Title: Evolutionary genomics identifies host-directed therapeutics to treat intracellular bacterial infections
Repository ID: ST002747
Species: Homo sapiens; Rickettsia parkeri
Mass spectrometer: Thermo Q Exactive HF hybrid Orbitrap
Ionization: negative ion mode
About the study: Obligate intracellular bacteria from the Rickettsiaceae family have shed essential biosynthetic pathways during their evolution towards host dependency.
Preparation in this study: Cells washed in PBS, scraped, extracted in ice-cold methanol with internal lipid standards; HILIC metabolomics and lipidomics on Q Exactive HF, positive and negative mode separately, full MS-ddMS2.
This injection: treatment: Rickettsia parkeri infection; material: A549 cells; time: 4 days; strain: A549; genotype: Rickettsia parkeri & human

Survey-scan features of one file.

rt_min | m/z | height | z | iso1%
9.28 | 272.1727 | 2.2e5 | - | -
9.29 | 242.8996 | 1.5e5 | - | -
9.30 | 314.9054 | 7.6e5 | - | -
9.30 | 196.8945 | 5.2e5 | - | -
9.30 | 142.9783 | 1.2e5 | - | -
9.31 | 90.9880 | 2.8e5 | - | -
9.31 | 490.8817 | 2.1e5 | - | -
9.31 | 62.9639 | 1.7e5 | - | -
9.32 | 522.9430 | 1.1e5 | - | -
9.33 | 293.0089 | 1.4e5 | - | -
9.34 | 236.0776 | 2.2e5 | - | -
9.35 | 194.9935 | 5.8e5 | - | -
9.35 | 608.8367 | 2.2e5 | - | -
9.35 | 342.1435 | 1.8e5 | - | -
9.35 | 194.9646 | 1.1e5 | - | -
9.35 | 706.8133 | 1.1e5 | - | -
9.35 | 244.1666 | 6.3e5 | - | -
9.35 | 261.0728 | 3.4e5 | - | -
9.35 | 308.0986 | 2.0e5 | - | -
9.35 | 364.9446 | 1.5e5 | - | -
9.35 | 97.2393 | 1.4e5 | - | -
9.37 | 194.9566 | 3.1e5 | - | -
9.37 | 253.0498 | 2.1e5 | - | -
9.37 | 78.9466 | 1.9e5 | - | -
9.37 | 405.0913 | 1.6e5 | - | -
9.37 | 590.1942 | 1.3e5 | - | -
9.37 | 247.0935 | 8.3e5 | - | -
9.37 | 307.1147 | 3.0e5 | - | -
9.37 | 345.0703 | 2.5e5 | - | -
9.37 | 91.0193 | 2.4e5 | - | -
9.37 | 292.8342 | 1.9e5 | - | -
9.37 | 176.8926 | 1.5e5 | - | -
9.39 | 219.0620 | 1.2e5 | - | -
9.39 | 331.0549 | 9.5e4 | - | -
9.40 | 329.0214 | 7.7e5 | - | -
9.40 | 275.0885 | 7.4e5 | 1 | 13
9.40 | 252.0390 | 4.4e5 | - | -
9.40 | 426.9982 | 3.7e5 | - | -
9.40 | 233.0777 | 3.3e5 | - | -
9.40 | 90.9881 | 2.9e5 | - | -
9.40 | 266.9676 | 2.5e5 | - | -
9.40 | 373.0652 | 2.3e5 | - | -
9.40 | 138.9847 | 1.5e5 | - | -
9.40 | 524.9752 | 1.3e5 | - | -
9.41 | 300.0489 | 1.1e6 | 1 | 10
9.41 | 249.1455 | 2.8e5 | - | -
9.41 | 90.9873 | 2.7e5 | - | -
9.41 | 292.8296 | 1.7e5 | - | -
9.41 | 203.0673 | 1.4e5 | - | -
9.42 | 398.0258 | 7.6e5 | 1 | 9
9.42 | 304.1149 | 4.5e5 | 1 | 12
9.42 | 191.0673 | 4.5e5 | - | -
9.42 | 510.8592 | 3.0e5 | - | -
9.42 | 380.9394 | 2.2e5 | - | -
9.42 | 496.0031 | 2.0e5 | - | -
9.42 | 402.0919 | 1.8e5 | - | -
9.44 | 194.9577 | 1.7e5 | - | -
9.44 | 194.9003 | 1.1e5 | - | -
9.45 | 280.1037 | 9.0e5 | 1 | 9
9.45 | 418.0394 | 1.1e5 | - | -
9.46 | 412.8823 | 6.1e5 | - | -
9.46 | 378.0807 | 4.3e5 | - | -
9.46 | 252.9520 | 2.1e5 | - | -
9.46 | 96.9880 | 7.7e5 | - | -
9.46 | 154.9750 | 4.9e5 | - | -
9.48 | 179.1420 | 8.0e5 | - | -
9.48 | 271.0814 | 3.8e5 | - | -
9.48 | 474.0792 | 2.6e5 | - | -
9.48 | 467.0350 | 2.4e5 | - | -
9.48 | 369.0582 | 2.1e5 | - | -
9.48 | 138.1264 | 2.1e5 | - | -
9.48 | 565.0124 | 1.9e5 | - | -
9.48 | 376.1021 | 1.6e5 | - | -
9.48 | 572.0563 | 1.4e5 | - | -
9.48 | 277.1189 | 1.1e5 | - | -
9.48 | 96.9864 | 8.2e5 | - | -
9.48 | 287.0286 | 4.4e5 | - | -
9.48 | 278.1252 | 3.6e5 | - | -
9.48 | 131.0825 | 2.8e5 | - | -
9.48 | 261.0727 | 1.8e5 | - | -
9.49 | 96.9522 | 8.9e5 | - | -
9.49 | 171.0410 | 6.4e5 | 1 | 6
9.49 | 189.0516 | 4.6e5 | 1 | 10
9.49 | 359.0497 | 1.1e5 | - | -
9.50 | 134.8650 | 1.0e6 | - | -
9.50 | 136.8630 | 4.1e5 | - | -
9.51 | 242.1509 | 1.8e5 | - | -
9.51 | 237.8975 | 1.5e5 | - | -
9.51 | 260.0886 | 9.8e4 | - | -
9.51 | 96.9870 | 7.7e5 | - | -
9.52 | 96.9604 | 1.8e5 | - | -
9.52 | 670.0580 | 1.3e5 | - | -
9.52 | 170.9909 | 1.1e5 | - | -
9.52 | 218.0782 | 1.1e5 | - | -
9.53 | 534.9428 | 1.2e5 | - | -
9.53 | 436.9657 | 4.2e5 | - | -
9.53 | 454.9766 | 3.8e5 | - | -
9.53 | 501.0416 | 1.1e5 | - | -
9.54 | 403.5556 | 1.5e5 | - | -
9.56 | 272.0541 | 5.6e5 | 1 | 31
9.56 | 211.0835 | 2.2e5 | - | -
9.56 | 456.1044 | 1.1e5 | - | -
9.57 | 547.0836 | 1.1e6 | 1 | 15
9.57 | 274.1045 | 8.2e5 | 1 | 12
9.57 | 533.0678 | 5.2e5 | 1 | 18
9.57 | 468.9920 | 4.0e5 | 1 | 7
9.57 | 229.9371 | 2.7e5 | - | -
9.57 | 68.2599 | 2.4e5 | - | -
9.57 | 68.2611 | 1.9e5 | - | -
9.57 | 145.0981 | 1.9e5 | - | -
9.57 | 372.0814 | 1.8e5 | - | -
9.57 | 420.0217 | 1.7e5 | - | -
9.57 | 392.9973 | 1.1e5 | - | -
9.57 | 341.0251 | 1.1e5 | - | -
9.57 | 554.0812 | 1.1e5 | - | -
9.57 | 429.0203 | 1.0e5 | - | -
9.57 | 68.9957 | 9.7e4 | - | -
9.57 | 91.0072 | 9.6e4 | - | -
9.57 | 266.0882 | 9.5e4 | - | -
9.58 | 322.0445 | 8.7e5 | 1 | 11
9.58 | 441.0205 | 4.0e5 | - | -
9.58 | 90.9882 | 2.7e5 | - | -
9.58 | 445.1511 | 1.2e5 | - | -
9.58 | 318.0941 | 9.7e4 | - | -
9.58 | 334.1258 | 1.1e5 | - | -
9.59 | 784.1507 | 1.0e6 | 1 | 33
9.59 | 663.0486 | 1.3e5 | 1 | 25
9.59 | 186.9898 | 1.1e5 | - | -
9.60 | 370.9787 | 7.9e5 | 1 | 9
9.60 | 225.0992 | 2.9e5 | - | -
9.61 | 247.0571 | 1.0e6 | 1 | 10
9.61 | 126.9049 | 8.0e5 | - | -
9.61 | 460.0275 | 2.5e5 | - | -
9.61 | 91.0201 | 2.4e5 | - | -
9.61 | 345.0341 | 2.0e5 | - | -
9.61 | 364.0821 | 2.0e5 | - | -
9.61 | 229.0464 | 1.7e5 | - | -
9.62 | 380.9396 | 1.3e5 | - | -
9.62 | 233.9357 | 1.2e5 | - | -
9.62 | 354.9837 | 9.2e4 | - | -
9.63 | 90.9881 | 2.6e5 | - | -
9.63 | 254.9912 | 1.9e5 | - | -
9.63 | 244.1415 | 1.4e5 | - | -
9.63 | 664.1182 | 9.0e5 | 1 | 25
9.63 | 754.3604 | 3.3e5 | 2 | 66
9.63 | 352.9682 | 2.8e5 | - | -
9.63 | 435.1192 | 2.7e5 | 1 | 22
9.63 | 266.0883 | 1.2e5 | - | -
9.63 | 356.0153 | 1.1e5 | - | -
9.63 | 440.9842 | 1.0e5 | - | -
9.63 | 171.0063 | 1.0e5 | - | -
9.64 | 518.0682 | 2.0e5 | - | -
9.65 | 90.9875 | 2.6e5 | - | -
9.65 | 359.0039 | 1.9e5 | - | -
9.65 | 447.0197 | 1.1e5 | - | -
9.65 | 702.1188 | 1.2e5 | - | -
9.66 | 427.0048 | 4.0e5 | 1 | 12
9.66 | 64.7560 | 3.8e5 | - | -
9.66 | 64.7571 | 3.1e5 | - | -
9.66 | 358.9474 | 2.8e5 | - | -
9.66 | 779.0829 | 2.7e5 | 1 | 23
9.66 | 437.0608 | 2.2e5 | - | -
9.66 | 377.0128 | 1.3e5 | - | -
9.67 | 187.9417 | 6.6e5 | - | -
9.67 | 617.0294 | 5.9e5 | 1 | 14
9.67 | 232.9313 | 5.3e5 | - | -
9.67 | 327.0100 | 3.3e5 | - | -
9.67 | 446.0190 | 3.2e5 | - | -
9.67 | 442.0885 | 2.7e5 | 1 | 17
9.67 | 91.0191 | 2.5e5 | - | -
9.67 | 78.9575 | 1.6e5 | - | -
9.67 | 541.0344 | 1.5e5 | - | -
9.67 | 233.9299 | 1.4e5 | - | -
9.67 | 288.9870 | 1.3e5 | - | -
9.67 | 429.0205 | 1.1e5 | - | -
9.67 | 291.0836 | 1.0e5 | - | -
9.67 | 378.9813 | 2.7e5 | - | -
9.67 | 540.0659 | 1.4e5 | - | -
9.67 | 639.0115 | 1.2e5 | - | -
9.67 | 96.9602 | 1.1e5 | - | -
9.68 | 216.1352 | 3.9e5 | 1 | 11
9.68 | 383.0519 | 1.2e5 | 2 | 50
9.68 | 318.0942 | 9.4e4 | - | -
9.69 | 348.0010 | 1.5e5 | - | -
9.69 | 476.9585 | 1.4e5 | - | -
9.70 | 274.1521 | 1.0e5 | - | -
9.70 | 382.5506 | 4.1e5 | 1 | 14
9.70 | 289.0330 | 2.0e5 | - | -
9.71 | 343.0913 | 5.1e5 | 1 | 8
9.71 | 87.0087 | 3.7e5 | - | -
9.71 | 314.9055 | 1.2e5 | - | -
9.71 | 96.9733 | 1.0e5 | - | -
9.72 | 216.9284 | 2.0e5 | - | -
9.72 | 308.0054 | 1.3e5 | - | -
9.72 | 394.0593 | 1.2e5 | - | -
9.72 | 190.9704 | 9.3e4 | - | -
9.72 | 355.0883 | 3.8e5 | 1 | 14
9.72 | 246.0730 | 1.4e5 | - | -
9.72 | 405.9824 | 1.1e5 | - | -
9.73 | 210.0285 | 1.0e6 | - | -
9.73 | 632.2050 | 5.9e5 | 1 | 27
9.73 | 246.1459 | 2.3e5 | 1 | 15
9.73 | 730.1824 | 1.2e5 | 1 | 27
9.74 | 230.1257 | 1.5e5 | - | -
9.74 | 282.1207 | 1.2e5 | - | -
9.75 | 711.0913 | 3.1e5 | 2 | 44
9.75 | 73.5679 | 1.8e5 | - | -
9.75 | 398.1304 | 1.7e5 | 1 | 15
9.75 | 73.5693 | 1.1e5 | - | -
9.76 | 540.0534 | 8.0e5 | 1 | 16
9.76 | 662.6041 | 2.3e5 | - | -
9.77 | 760.0796 | 1.0e6 | 1 | 26
9.77 | 391.1471 | 1.2e5 | - | -
9.77 | 858.0566 | 1.2e5 | 1 | 32
9.77 | 730.0903 | 1.2e5 | 1 | 26
9.78 | 218.0669 | 3.9e5 | 1 | 9
9.78 | 209.0302 | 1.5e5 | 1 | 17
9.78 | 134.0471 | 5.0e5 | 1 | 5
9.78 | 195.0509 | 3.3e5 | 1 | 8
9.78 | 91.0194 | 2.5e5 | - | -
9.78 | 302.1469 | 1.7e5 | 1 | 10
9.78 | 283.1047 | 1.5e5 | 1 | 14
9.79 | 96.9871 | 2.2e5 | - | -
9.80 | 202.1196 | 9.5e5 | 1 | 9
9.80 | 308.0987 | 2.1e5 | - | -
9.80 | 241.0942 | 1.5e5 | - | -
9.80 | 300.0964 | 1.3e5 | - | -
9.80 | 275.1249 | 1.8e5 | - | -
9.81 | 187.9417 | 4.5e5 | - | -
9.81 | 111.0087 | 2.5e5 | - | -
9.81 | 327.0099 | 1.4e5 | - | -
9.82 | 519.0521 | 4.1e5 | 1 | 14
9.82 | 292.9234 | 3.0e5 | - | -
9.82 | 454.9764 | 2.9e5 | 1 | 9
9.82 | 445.0154 | 2.7e5 | 1 | 11
9.82 | 372.1177 | 2.4e5 | 1 | 11
9.82 | 378.9814 | 1.4e5 | - | -
9.82 | 273.1569 | 1.1e5 | - | -
9.82 | 314.9055 | 1.0e5 | - | -
9.82 | 159.9651 | 9.2e4 | - | -
9.82 | 132.8678 | 3.9e5 | - | -
9.82 | 232.9315 | 3.5e5 | 1 | 17
9.82 | 134.8650 | 2.8e5 | - | -
9.82 | 216.9283 | 1.7e5 | - | -
9.82 | 229.9371 | 1.6e5 | - | -
9.82 | 136.8630 | 1.1e5 | - | -
9.83 | 713.8461 | 1.1e5 | 2 | 84
9.84 | 431.0362 | 2.7e5 | - | -
9.84 | 593.0890 | 1.6e5 | - | -
9.85 | 290.9677 | 6.0e5 | 1 | 5
9.85 | 388.9447 | 1.2e5 | - | -
9.85 | 533.1060 | 1.1e5 | - | -
9.85 | 126.9049 | 8.8e5 | - | -
9.85 | 656.0423 | 1.8e5 | 1 | 21
9.85 | 62.0080 | 1.4e5 | - | -
9.85 | 580.0470 | 1.0e5 | - | -
9.86 | 319.0367 | 3.7e5 | 1 | 9
9.87 | 232.1302 | 3.6e5 | 1 | 10
9.87 | 114.9329 | 1.9e5 | - | -
9.87 | 354.0614 | 4.8e5 | 1 | 12
9.87 | 530.1731 | 1.2e5 | - | -
9.87 | 752.2475 | 1.2e5 | - | -
9.88 | 621.0382 | 3.1e5 | 1 | 27
9.88 | 370.9787 | 3.0e5 | 1 | 8
9.88 | 298.9301 | 1.8e5 | - | -
9.88 | 288.1313 | 1.3e5 | - | -
9.89 | 269.0891 | 1.9e5 | 1 | 12
9.90 | 613.1399 | 5.3e5 | 1 | 22
9.90 | 260.1251 | 2.7e5 | 1 | 14
9.90 | 629.0604 | 1.1e5 | 1 | 34
9.90 | 445.0529 | 9.5e4 | - | -
9.91 | 151.5188 | 6.6e5 | - | -
9.91 | 605.8007 | 5.4e5 | 3 | 70
9.91 | 151.5227 | 4.6e5 | - | -
9.91 | 67.4540 | 3.4e5 | - | -
9.91 | 606.3350 | 3.1e5 | 1 | 28
9.91 | 606.3666 | 2.8e5 | - | -
9.91 | 633.0343 | 2.8e5 | 2 | 46
9.91 | 90.9875 | 2.4e5 | - | -
9.91 | 151.7695 | 1.4e5 | - | -
9.91 | 706.0006 | 1.4e5 | 1 | 32
9.91 | 606.8007 | 1.1e5 | - | -
9.92 | 628.0567 | 5.1e5 | - | -
9.92 | 239.0166 | 1.3e5 | - | -
9.92 | 289.1152 | 9.8e4 | - | -
9.92 | 682.0229 | 9.7e4 | - | -
9.92 | 792.0685 | 1.1e5 | 1 | 32
9.93 | 78.9590 | 7.6e5 | - | -
9.93 | 248.0775 | 3.7e5 | 1 | 9
9.93 | 704.0520 | 3.5e5 | - | -
9.93 | 87.0087 | 3.4e5 | - | -
9.93 | 202.0720 | 1.2e5 | - | -
9.93 | 726.0345 | 1.7e5 | - | -
9.93 | 378.4816 | 1.0e5 | - | -
9.95 | 194.9463 | 7.2e5 | - | -
9.95 | 370.9786 | 5.7e5 | 1 | 10
9.95 | 282.9623 | 4.7e5 | - | -
9.95 | 176.9358 | 2.3e5 | - | -
9.95 | 320.0622 | 1.4e5 | - | -
9.95 | 195.0510 | 1.3e5 | - | -
9.95 | 292.9235 | 1.3e5 | - | -
9.96 | 338.0665 | 1.1e6 | 1 | 13
9.96 | 192.0230 | 3.6e5 | 1 | 20
9.96 | 196.8943 | 1.9e5 | - | -
9.96 | 216.9284 | 1.4e5 | - | -
9.96 | 237.8974 | 9.4e4 | - | -
9.97 | 345.0067 | 1.9e5 | - | -
9.98 | 264.9425 | 4.8e5 | - | -
9.98 | 266.9581 | 1.7e5 | - | -
9.98 | 449.1527 | 1.6e5 | 1 | 27
9.98 | 229.9371 | 1.6e5 | - | -
9.98 | 319.1623 | 1.5e5 | - | -
9.98 | 216.9094 | 6.0e5 | - | -
9.98 | 132.8678 | 4.6e5 | - | -
9.98 | 134.8651 | 3.4e5 | - | -
9.98 | 195.9267 | 3.0e5 | - | -
9.98 | 97.9594 | 3.0e5 | - | -
9.98 | 288.9870 | 2.7e5 | - | -
9.98 | 176.9168 | 2.3e5 | - | -
9.98 | 356.9893 | 2.1e5 | - | -
9.98 | 633.0060 | 1.5e5 | - | -
9.98 | 314.8771 | 9.3e4 | - | -
9.99 | 196.8848 | 1.9e5 | - | -
9.99 | 164.9474 | 1.3e5 | - | -
9.99 | 136.8630 | 1.3e5 | - | -
10.00 | 126.9049 | 8.7e5 | - | -
10.00 | 237.8881 | 4.2e5 | - | -
10.00 | 284.9487 | 3.1e5 | - | -
10.00 | 232.9314 | 2.9e5 | - | -
10.00 | 216.9186 | 2.1e5 | - | -
10.00 | 314.8958 | 9.9e4 | - | -
10.01 | 377.0128 | 1.2e5 | 1 | 18
10.01 | 216.9282 | 1.1e5 | - | -
10.02 | 370.9789 | 7.3e5 | 1 | 8
10.03 | 126.9049 | 8.4e5 | - | -
10.03 | 296.0379 | 2.9e5 | - | -
10.04 | 78.9590 | 6.4e5 | - | -
10.04 | 587.0301 | 4.8e5 | 1 | 16
10.04 | 62.7850 | 4.6e5 | - | -
10.04 | 663.0210 | 3.4e5 | 1 | 21
10.04 | 141.2657 | 2.2e5 | - | -
10.04 | 751.0416 | 1.4e5 | 1 | 24
10.04 | 62.8955 | 1.2e5 | - | -
10.05 | 62.7840 | 8.2e5 | - | -
10.05 | 621.0378 | 4.9e5 | 1 | 23
10.05 | 141.2622 | 2.9e5 | - | -
10.05 | 91.0200 | 2.3e5 | - | -
10.05 | 592.0083 | 1.8e5 | 2 | 41
10.05 | 685.0055 | 1.3e5 | 1 | 27
10.05 | 664.9732 | 1.3e5 | 1 | 22
10.06 | 273.0018 | 3.8e5 | 1 | 8
10.06 | 90.9871 | 2.4e5 | - | -
10.06 | 576.0330 | 2.2e5 | 2 | 46
10.06 | 111.0199 | 1.2e5 | - | -
10.06 | 633.0232 | 2.2e5 | 1 | 33
10.06 | 445.0156 | 1.1e5 | - | -
10.07 | 357.0002 | 9.8e4 | - | -
10.09 | 61.9882 | 5.3e5 | - | -
10.09 | 275.0175 | 1.6e5 | - | -
10.09 | 536.0690 | 1.2e5 | - | -
10.10 | 96.9602 | 8.4e5 | - | -
10.10 | 588.0753 | 6.4e5 | 1 | 21
10.10 | 523.0582 | 1.3e5 | 1 | 21
10.12 | 387.1176 | 1.1e5 | - | -
10.12 | 61.9882 | 7.0e5 | - | -
10.12 | 353.0045 | 4.4e5 | 1 | 11
10.12 | 114.9886 | 3.4e5 | - | -
10.12 | 160.9825 | 1.2e5 | 1 | 12
10.12 | 640.1407 | 1.9e5 | 1 | 22
10.12 | 164.9444 | 1.0e5 | - | -
10.13 | 272.9589 | 3.6e5 | 1 | 28
10.13 | 226.9660 | 1.4e5 | 1 | 15
10.13 | 146.9385 | 5.9e5 | 1 | 3
10.13 | 130.9835 | 3.9e5 | - | -
10.13 | 210.9499 | 3.8e5 | 1 | 16
10.13 | 114.9886 | 3.7e5 | - | -
10.13 | 652.0472 | 2.6e5 | 1 | 17
10.13 | 304.9089 | 1.4e5 | - | -
10.13 | 278.9247 | 1.0e5 | 1 | 22
10.13 | 96.9514 | 9.9e4 | - | -
10.14 | 96.9867 | 9.8e4 | - | -
10.15 | 177.0338 | 1.2e5 | - | -
10.16 | 90.9884 | 1.9e5 | - | -
10.16 | 306.0765 | 1.9e5 | 1 | 10
10.16 | 709.1224 | 1.7e5 | 1 | 26
10.16 | 247.0394 | 1.6e5 | - | -
10.16 | 665.0646 | 9.9e4 | 1 | 34
10.16 | 633.1135 | 3.5e5 | 1 | 39
10.16 | 67.9060 | 1.6e5 | - | -
10.16 | 158.9426 | 1.1e5 | - | -
10.16 | 67.9072 | 9.6e4 | - | -
10.17 | 353.0596 | 3.0e5 | 1 | 11
10.18 | 126.9049 | 8.0e5 | - | -
10.20 | 78.9590 | 4.4e5 | - | -
10.21 | 485.1990 | 1.1e5 | 1 | 24
10.21 | 810.0441 | 1.0e5 | 1 | 33
10.22 | 90.9876 | 2.3e5 | - | -
10.23 | 91.0185 | 1.2e5 | - | -
10.23 | 241.0595 | 1.8e5 | - | -
10.24 | 320.0623 | 1.2e5 | - | -
